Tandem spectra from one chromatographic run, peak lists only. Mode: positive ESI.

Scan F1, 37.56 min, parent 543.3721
strong (>30%): 526.4444 525.4612 508.4273 485.2807
medium (5-30%): 509.4453 507.7227 500.2407 499.5954 496.3649 487.4356 484.0949 482.9659 475.4589 469.4527 458.3095 452.3947 436.8387 427.2814 417.1869 381.1205 369.2526 351.2351 319.8424 312.8285 311.2567 292.2484 273.1629 268.3046 249.2180
weak (<5%): 528.1330 474.8491 411.6926 407.4488 398.6826 355.3428 271.1065

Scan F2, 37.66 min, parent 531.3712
strong (>30%): 513.5593 473.3669
medium (5-30%): 514.5405 512.9133 498.8731 496.5237 486.4825 475.3940 472.3592 471.3091 469.5756 468.5242 457.4366 455.6857 446.3527 445.4375 440.4236 387.2591 374.3499 341.3705 257.0954 227.1470 209.0819
weak (<5%): 485.4584 456.5050 449.6871 437.5360 422.4611 415.0541 375.4046 348.2393 343.2619 286.7946 235.1945 156.0909 137.0185

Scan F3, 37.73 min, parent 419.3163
strong (>30%): 401.3779 363.2081 362.2950 293.2626 274.9793 127.0939
medium (5-30%): 402.3285 383.3450 374.4066 361.3143 335.3026 307.2471 279.1759 261.1846 166.9568 149.0462 141.0811 113.1262 85.0929 71.0180
weak (<5%): 410.4326 348.2581 289.2090 265.1944 257.1945 137.0992

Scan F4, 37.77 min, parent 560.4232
strong (>30%): 543.4297 542.5367 515.4004 501.3887 473.5288 442.2352 222.1958
medium (5-30%): 541.2461 535.0332 526.8994 525.3900 524.2385 518.4260 517.8133 507.4884 504.3274 502.3639 500.4236 498.4205 479.5619 476.3691 475.5387 441.2728 425.3103 400.9605 393.1023 385.1172 371.2305 354.4283 337.3557 313.1228 302.7207 291.2821 287.1869 240.1649 223.1940

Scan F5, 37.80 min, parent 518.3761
strong (>30%): 473.3176 417.2555 361.1927

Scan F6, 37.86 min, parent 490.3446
strong (>30%): 481.3669 473.4821 472.7017 444.4960
medium (5-30%): 484.5145 482.0790 474.4433 471.8086 467.9031 462.2914 458.4251 454.2897 449.4863 436.1523 433.4156 432.2910 429.3326 426.4145 406.1780 405.2224 404.1108 402.0333 395.3612 333.2643 307.3541 278.2565 274.0122 255.2263 235.0679 220.1591 208.9986 203.0953 186.0146 181.0901 149.0977 136.9990

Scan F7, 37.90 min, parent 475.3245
strong (>30%): 419.2619 363.1991 362.1964
medium (5-30%): 475.3236 418.2590 361.1930 307.1358 306.1336

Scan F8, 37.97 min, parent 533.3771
strong (>30%): 515.4830 474.3044 473.5092
medium (5-30%): 524.8051 516.4872 487.5638 475.4542 459.5514 447.8628
weak (<5%): 503.1096 472.3699 431.3559 378.2256 263.2284

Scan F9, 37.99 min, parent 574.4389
strong (>30%): 557.3450 556.5092 518.6668 516.4951 515.4280 475.5516
medium (5-30%): 566.6053 555.6233 543.7053 538.5019 531.4807 530.6288 529.4612 511.4915 503.3134 501.4917 490.4456 485.3766 483.0413 474.4881 463.8930 459.7414 451.0196 443.3999 440.2715 389.4459 366.2089 318.9940 301.1971 262.9337 236.0052 207.0964 204.1913 154.0156 149.1120 136.0218

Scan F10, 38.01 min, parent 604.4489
strong (>30%): 131.9948
medium (5-30%): 587.4973 586.5218 559.7054 547.1179 546.3682 544.3721 519.2556 516.6505 473.4901 265.3073
weak (<5%): 576.9805 562.9673 523.4248 492.3852 369.3714 320.3537 291.3552

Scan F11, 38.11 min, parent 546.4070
strong (>30%): 529.5892 528.7830 473.4410
medium (5-30%): 527.7419 502.7902 501.3138 490.5023 488.3410 486.8371 476.5161 458.5008 420.4561 415.3667 413.3700 403.3851 383.4503
weak (<5%): 530.3416 512.6852 510.2857 504.3014 500.5634 489.3117 484.0145 465.3964 464.3954 459.1604 446.7070 444.2793 365.3694 330.3542 283.2719 237.2610

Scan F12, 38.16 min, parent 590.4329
strong (>30%): 573.5482 572.4788
medium (5-30%): 581.1020 555.2228 549.3967 545.4658 542.6161 532.4516 531.6277 530.6150 529.8888 528.4435 516.6860 512.6121 505.8324 505.1752 476.5028 474.5204 472.2510 461.0132 453.2186 427.4179 340.2791 301.0676
weak (<5%): 547.3932 527.4657 514.1360 503.4948 502.4574 495.3495 482.7565 450.4018 388.3604 371.0520 309.1994 302.2699

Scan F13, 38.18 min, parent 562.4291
strong (>30%): 545.5574 544.4567 517.5066 467.2466
medium (5-30%): 554.3802 533.9770 532.8647 526.4789 524.5377 518.8990 516.5689 513.6177 506.3597 505.6013 504.5772 491.3670 481.3445 478.2627 477.5773 475.2079 474.4794 465.0555 460.6529 459.2135 457.4832 420.4415 407.2116 399.3603 335.9886 328.9839 326.3859 325.3632 311.3815 268.0584 207.0571 193.1884

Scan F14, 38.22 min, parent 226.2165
strong (>30%): 208.1948 166.1785
medium (5-30%): 194.2197 190.1749 185.9534 185.1412 180.1785 169.1976 155.1876 152.1784 151.1964 150.0909 140.1057 136.0861 135.1045 127.1456
weak (<5%): 210.2676 182.1883 136.9404 128.8770

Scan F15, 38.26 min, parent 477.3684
strong (>30%): 460.3539 459.4237 421.2882 420.3037
medium (5-30%): 447.4727 441.3849 436.3680 433.3437 431.5062 419.4079 417.2130 405.8500 403.0086 378.0861 376.3234 268.2383 253.1932 209.1739 185.2141 102.0470
weak (<5%): 468.9260 461.4279 413.8851 392.2225 389.3793 353.3745 351.3062 348.3519 323.2137 247.8368 203.1833 182.1213 165.1487 151.0792 137.0751

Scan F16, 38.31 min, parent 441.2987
strong (>30%): 424.4486 423.4288 383.1164 356.1020 315.1696
medium (5-30%): 433.2292 413.5076 406.8674 405.4619 399.1535 397.3023 396.2700 395.4116 385.3488 382.0994 381.3325 367.3398 357.2656 354.7190 353.3509 329.1958 316.1333 313.2079 311.2991 283.1050 269.2765 261.2298 225.1053 213.0867 189.1247 143.0293 141.1202 129.1371 123.0572
weak (<5%): 319.3402 209.1629

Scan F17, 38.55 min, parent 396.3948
strong (>30%): 379.3611 378.3943
medium (5-30%): 364.4003 360.6590 336.3091 284.2898 282.3159 253.2208 193.1931
weak (<5%): 351.2839 310.9496 250.2001 180.1405 125.0720 123.1340 97.1084

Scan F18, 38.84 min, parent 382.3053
strong (>30%): 364.4264 284.3168
medium (5-30%): 354.4299 338.2377 322.2810 254.3124
weak (<5%): 346.3692 324.6661

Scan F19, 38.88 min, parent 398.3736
strong (>30%): 380.3880 352.3538 340.8849 312.2447 194.9362 148.1162 128.9536 128.0708
medium (5-30%): 356.1111 286.1833 91.0080

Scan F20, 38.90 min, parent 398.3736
strong (>30%): 381.4443 338.3961 299.3298
medium (5-30%): 362.3428 356.3901 340.2406 313.1133 298.2948 286.2632 260.2385 199.1705 179.9721 166.2169 128.0582 86.1167
weak (<5%): 368.3822 357.0539 354.1789 301.0743 277.1718 265.3135 263.3235 254.1225 247.1316 246.1386 192.0967 170.1794 85.0215

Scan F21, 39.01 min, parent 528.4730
strong (>30%): 520.0593 511.5429 510.4828 473.4365 471.3712 470.3942 468.6801 443.3435 383.3519
medium (5-30%): 517.1527 493.5676 484.2650 483.4532 482.6711 481.6615 477.7644 472.2071 467.4237 454.5553 441.4624 421.6870 401.2379 400.4496 394.1384 388.4391 384.8381 382.3680 371.2691 361.3969 338.3254 324.2235 317.8445 311.2461 297.3232 223.1411 142.1444

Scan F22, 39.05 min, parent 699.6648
strong (>30%): 682.5312 681.7366 644.6077 641.3239 615.1722
medium (5-30%): 685.0084 678.1888 677.2415 664.4561 656.7048 642.6542 640.0891 638.6991 637.6180 636.6089 613.3871 589.3683 575.4971 568.7367 562.0150 547.6517 533.6154 527.4346 519.6678 514.5925 505.3678 480.9443 425.1844 420.3973 362.4093 296.1367 295.2224 292.1020 227.2424 221.1725 207.0215

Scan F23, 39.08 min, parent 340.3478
strong (>30%): 323.3581 305.3641
medium (5-30%): 322.3737 304.3577
weak (<5%): 303.3646

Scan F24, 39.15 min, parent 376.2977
strong (>30%): 359.3002 333.7492 331.0965 316.2162 291.1643 240.2857 239.2459 137.0944
medium (5-30%): 349.2991 346.2336 343.4155 331.9689 323.0709 318.3543 313.1809 303.3152 299.1790 295.3085 292.1921 289.1560 277.2413 270.9501 246.1711 217.2258 211.0322 208.2377 201.1181 200.0621 192.8960 177.0109 169.1232 138.0677 111.9520 109.0284 106.0590 105.0117

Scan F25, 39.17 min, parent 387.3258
strong (>30%): 370.3271 201.0559
medium (5-30%): 369.3147 352.1798 219.1431 202.0417 173.0589
weak (<5%): 350.8493 329.3197 289.2663 187.1147

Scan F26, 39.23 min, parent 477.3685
strong (>30%): 460.4574 459.4959
medium (5-30%): 469.2921 458.7864 447.4025 442.4735 441.4331 439.1539 435.3760 431.4478 421.3318 419.4246 417.9465 416.9411 393.0132 377.4057 361.0571 279.2404 209.1501 191.0140 177.2169 155.1038 137.0191 123.0566 102.0432
weak (<5%): 403.2576 401.4926 391.2434 365.3262 353.3329 352.4084 351.3672 297.1759 223.1909 207.2537

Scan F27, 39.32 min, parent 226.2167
strong (>30%): 209.1319 208.1548 168.1075 167.2110 166.1709 128.9505 86.1180
medium (5-30%): 199.1644 192.0993 185.1423 150.1291 138.1294 123.1079 122.0971 121.0267 100.1305 85.1142
weak (<5%): 195.1191 156.0854 109.0643

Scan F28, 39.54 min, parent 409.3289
strong (>30%): 409.3242 391.3956
medium (5-30%): 392.4128 373.4567 343.3977 181.1713 151.0320 109.1358
weak (<5%): 381.2729 377.4436 364.3550 363.3815 353.3816 351.4074 348.7923 325.0541 267.2065 239.1514 179.1184 157.0701 123.1253

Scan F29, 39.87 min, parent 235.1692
strong (>30%): 217.2270 118.1052
medium (5-30%): 193.1569 179.1659 165.1536 151.1268 135.0747
weak (<5%): 218.1619 207.2463 199.1382 179.7831 105.0787

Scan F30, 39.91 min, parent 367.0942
strong (>30%): 349.3707 309.0635
medium (5-30%): 350.2862 348.3921 340.1361 325.2959 311.2506 307.2082 283.3362 267.2397 265.1808 255.2314 241.2976 205.1514 139.0800 137.1836 123.1242
weak (<5%): 323.2210 321.2453 290.8571 289.1158 285.2848 271.3249 252.2743 251.2639 227.1936 225.2711 213.1563 207.2348 193.2412 181.2101 177.2007 121.0362 109.0684 97.0834

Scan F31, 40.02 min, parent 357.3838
strong (>30%): 340.6727 322.1767 315.1443 287.1908 283.2125 245.3019 209.1286
medium (5-30%): 338.2994 334.3865 331.1787 329.3846 327.6606 313.1311 311.3054 310.2623 300.2101 299.2592 297.3072 286.0901 285.0413 281.0591 269.1637 268.2016 257.1305 253.1713 240.1887 223.1874 217.2428 197.0971 193.0390 189.0214 177.9671 147.1215 138.9922 114.1188 111.0802

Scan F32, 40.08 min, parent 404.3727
strong (>30%): 387.4031 386.4035
medium (5-30%): 396.2983 388.3245 376.2763 373.3518 362.1866 359.3991 345.3643 344.3676 343.6773 330.3552 326.8490 323.1794 321.1424 320.0067 318.9044 307.1051 152.1156 151.0612 137.1311 115.0423
weak (<5%): 361.2924 357.2182 317.3344 304.3014 286.9675 286.2782 270.1798 261.2267 242.2908 238.0984 213.1872 133.0727 123.0271 118.1493

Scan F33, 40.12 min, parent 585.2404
strong (>30%): 568.2239
medium (5-30%): 567.2128 340.0039 211.1339

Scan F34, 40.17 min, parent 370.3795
strong (>30%): 355.1218 353.3889 259.2014
medium (5-30%): 301.1086 283.0569 241.1465 147.0732 128.9899
weak (<5%): 356.2212 354.3320 327.2861 297.1970 255.2096 213.2192

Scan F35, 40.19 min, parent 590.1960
strong (>30%): 573.4995 572.4958 571.6812
medium (5-30%): 553.7739 546.7816 543.5629 537.4631 532.5681 531.7941 530.3508 529.4350 527.6812 514.4980 505.1144 503.0465 485.4787 471.6790 432.4126 407.4224 403.8957 395.3889 393.3042 390.2462 382.2873 293.3387 255.1712 230.1698 155.0822
weak (<5%): 574.4187 565.2523 541.7675 505.7293 460.4954 361.4291 339.3273 282.3262

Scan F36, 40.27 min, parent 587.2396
strong (>30%): 570.3541 569.3832
medium (5-30%): 342.0697 211.2015
weak (<5%): 531.5874 527.2111 340.1449

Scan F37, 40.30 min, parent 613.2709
strong (>30%): 596.7019 595.9117 595.1442 555.3617 553.4962 528.2377 358.1402 357.1770 356.1508
medium (5-30%): 567.4575 561.6556 560.5663 556.5417 551.6628 550.2145 529.2658 511.2421 505.4403 493.8424 489.5765 471.5345 431.4513 424.5204 386.6671 382.8696 373.1973 355.1584 345.3566 341.2914 326.3403 325.3570 315.3934 271.2444 220.2738 207.0056 154.1828

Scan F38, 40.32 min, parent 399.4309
strong (>30%): 381.3579 299.1239 255.1227
medium (5-30%): 382.3746 339.2412 300.2395 273.2291 231.1878 198.9901 128.9810
weak (<5%): 367.2843 301.2696

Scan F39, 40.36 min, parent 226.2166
strong (>30%): 209.1322 208.0673 198.1345 167.1775 166.0787 100.1023 86.1222
medium (5-30%): 197.1575 184.9895 182.0494 181.1939 168.9071 162.1598 155.1577 142.0337 141.0982 140.0723 135.9124 128.9031 128.0208 124.1045 122.9843 95.1180
weak (<5%): 192.2042 180.1204 165.1341 164.1309

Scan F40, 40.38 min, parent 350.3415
strong (>30%): 332.3485
medium (5-30%): 333.2617 322.0795 321.3264 309.2592 307.0023 306.3228 297.3686 293.2397 291.3648 289.1169 280.2485 261.1877 248.2708 238.2874 217.2761 205.1566 196.1062 191.2051 149.0235
weak (<5%): 305.2888 269.0263 178.0090 155.1461 126.0253 120.9263 112.0896

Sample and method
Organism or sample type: Homo sapiens
Mass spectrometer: LTQ Orbitrap Velos
Preparation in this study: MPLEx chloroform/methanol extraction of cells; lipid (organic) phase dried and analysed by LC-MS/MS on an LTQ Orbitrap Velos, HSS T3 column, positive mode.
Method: lipidomics LC-MS/MS, positive mode, HSS T3, LTQ Orbitrap Velos
Treatment: mock infection (no virus)
Material: primary lung fibroblasts
Time: 36 h
Title: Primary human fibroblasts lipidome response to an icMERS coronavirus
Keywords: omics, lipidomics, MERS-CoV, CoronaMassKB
